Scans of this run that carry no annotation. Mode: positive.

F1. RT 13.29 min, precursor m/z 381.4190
172.052 : 23 / 271.022 : 17 / 293.960 : 28 / 310.147 : 30 / 339.147 : 35 / 362.240 : 100

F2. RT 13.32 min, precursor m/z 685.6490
270.858 : 5 / 283.259 : 8 / 325.082 : 6 / 364.315 : 6 / 366.995 : 9 / 377.897 : 6 / 391.024 : 10 / 400.948 : 31 / 428.965 : 8 / 430.050 : 6 / 475.272 : 5 / 481.181 : 5 / 506.192 : 11 / 506.721 : 7 / 529.274 : 5 / 555.241 : 5 / 557.282 : 8 / 575.269 : 18 / 583.209 : 6 / 597.284 : 8 / 602.975 : 6 / 611.413 : 5 / 615.365 : 6 / 625.270 : 32 / 626.279 : 15 / 627.428 : 5 / 640.228 : 4 / 648.467 : 10 / 649.560 : 5 / 651.241 : 7 / 653.303 : 5 / 665.385 : 7 / 666.641 : 100 / 667.554 : 33 / 667.797 : 11 / 683.404 : 23

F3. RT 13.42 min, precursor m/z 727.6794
252.866 : 5 / 312.876 : 5 / 471.004 : 84 / 472.024 : 18 / 667.355 : 100 / 668.373 : 34 / 669.356 : 7

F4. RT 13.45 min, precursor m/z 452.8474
172.111 : 5 / 184.152 : 5 / 238.981 : 8 / 310.131 : 13 / 312.238 : 100 / 313.181 : 19 / 316.929 : 4

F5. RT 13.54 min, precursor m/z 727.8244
227.141 : 5 / 254.928 : 6 / 271.047 : 4 / 299.023 : 5 / 306.710 : 5 / 411.007 : 9 / 411.999 : 6 / 417.334 : 5 / 425.959 : 5 / 441.196 : 6 / 471.009 : 100 / 471.742 : 4 / 472.055 : 9 / 507.057 : 5 / 524.803 : 4 / 539.148 : 7 / 551.334 : 4 / 599.584 : 6 / 631.241 : 4 / 639.233 : 8 / 645.058 : 7 / 648.272 : 6 / 654.303 : 5 / 664.397 : 6 / 667.413 : 93 / 668.408 : 38 / 669.434 : 5 / 689.305 : 5

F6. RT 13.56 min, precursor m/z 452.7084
172.155 : 8 / 184.097 : 6 / 310.177 : 17 / 311.322 : 4 / 312.242 : 100 / 313.254 : 37

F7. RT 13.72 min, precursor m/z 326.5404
184.053 : 6 / 186.085 : 100 / 187.115 : 7 / 282.897 : 10 / 298.053 : 11

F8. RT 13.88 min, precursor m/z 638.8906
193.115 : 73 / 202.991 : 26 / 283.205 : 64 / 308.084 : 25 / 311.138 : 59 / 329.022 : 46 / 342.147 : 44 / 377.124 : 44 / 377.258 : 23 / 405.147 : 30 / 447.147 : 33 / 449.147 : 100 / 476.194 : 47 / 489.211 : 46 / 490.303 : 37 / 495.241 : 32 / 500.991 : 31 / 503.147 : 51 / 526.998 : 67 / 537.178 : 30 / 553.169 : 57 / 554.267 : 52 / 555.804 : 48 / 565.459 : 30 / 579.479 : 68 / 582.209 : 24 / 593.084 : 29 / 602.396 : 22 / 616.616 : 53 / 619.283 : 22 / 620.459 : 24 / 620.995 : 27 / 621.804 : 22 / 622.139 : 27 / 636.335 : 38 / 636.600 : 50

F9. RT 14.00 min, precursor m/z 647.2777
264.869 : 7 / 266.959 : 4 / 293.033 : 7 / 308.866 : 5 / 324.991 : 7 / 337.118 : 4 / 338.046 : 6 / 346.953 : 9 / 354.018 : 8 / 381.058 : 8 / 384.977 : 11 / 396.983 : 10 / 441.108 : 25 / 463.124 : 100 / 464.174 : 47 / 465.240 : 6 / 489.251 : 7 / 513.217 : 5 / 519.113 : 43 / 520.174 : 25 / 521.198 : 8 / 533.378 : 9 / 535.292 : 5 / 559.174 : 41 / 560.194 : 19 / 561.129 : 6 / 563.158 : 6 / 573.315 : 11 / 580.157 : 4 / 588.258 : 5 / 591.282 : 5 / 597.303 : 7 / 598.992 : 9 / 619.409 : 8 / 627.439 : 10 / 645.349 : 71

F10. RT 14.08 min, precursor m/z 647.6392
262.920 : 19 / 284.976 : 12 / 286.182 : 5 / 332.929 : 4 / 336.772 : 5 / 379.053 : 6 / 391.050 : 8 / 418.965 : 69 / 420.154 : 19 / 463.054 : 16 / 464.161 : 8 / 469.211 : 9 / 487.137 : 4 / 489.253 : 7 / 495.085 : 4 / 503.116 : 8 / 513.170 : 100 / 514.176 : 33 / 519.011 : 18 / 520.064 : 6 / 559.149 : 5 / 565.270 : 6 / 566.044 : 6 / 591.299 : 5 / 592.392 : 9 / 628.204 : 5 / 645.351 : 42

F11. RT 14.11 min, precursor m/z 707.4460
251.053 : 5 / 277.003 : 7 / 287.741 : 6 / 357.022 : 6 / 375.678 : 6 / 423.151 : 5 / 486.867 : 5 / 495.115 : 6 / 504.713 : 7 / 505.175 : 6 / 519.212 : 5 / 525.171 : 8 / 533.201 : 7 / 547.053 : 8 / 551.316 : 5 / 572.459 : 5 / 575.353 : 5 / 607.240 : 13 / 607.437 : 12 / 622.986 : 11 / 624.928 : 5 / 625.239 : 34 / 625.405 : 11 / 625.984 : 10 / 626.271 : 100 / 627.374 : 12 / 628.362 : 5 / 649.304 : 6 / 653.235 : 9 / 663.316 : 34 / 671.087 : 5 / 677.147 : 5 / 688.375 : 6 / 693.233 : 71 / 704.591 : 10 / 705.389 : 9

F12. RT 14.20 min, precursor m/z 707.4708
283.071 : 12 / 307.836 : 13 / 309.115 : 9 / 330.959 : 17 / 417.210 : 13 / 444.991 : 14 / 456.744 : 10 / 488.960 : 11 / 495.014 : 20 / 517.178 : 10 / 524.272 : 12 / 525.174 : 16 / 526.428 : 11 / 539.116 : 9 / 545.245 : 10 / 547.051 : 13 / 607.446 : 17 / 607.656 : 10 / 623.401 : 14 / 624.297 : 10 / 625.312 : 8 / 626.227 : 26 / 626.536 : 7 / 627.148 : 11 / 631.148 : 18 / 638.126 : 12 / 647.151 : 11 / 653.410 : 14 / 660.679 : 8 / 661.272 : 12 / 662.094 : 11 / 663.350 : 42 / 669.522 : 12 / 687.365 : 8 / 693.270 : 100 / 705.442 : 25

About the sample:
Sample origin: Fungi
Instrument: amaZon X
Study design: Crude extracts of many fungal strains isolated from plant root endosphere were profiled by UPLC-ESI-MS/MS for chemotaxonomy. Each run is a different strain in pure culture.
Preparation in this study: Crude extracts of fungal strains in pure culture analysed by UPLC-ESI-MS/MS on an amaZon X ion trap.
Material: crude extract of pure fungal culture
Setting: root endosphere isolate
Method: UPLC-ESI-MS/MS, amaZon X
Project: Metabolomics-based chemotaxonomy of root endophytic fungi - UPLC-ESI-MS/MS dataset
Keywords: Endophytes, Fungi
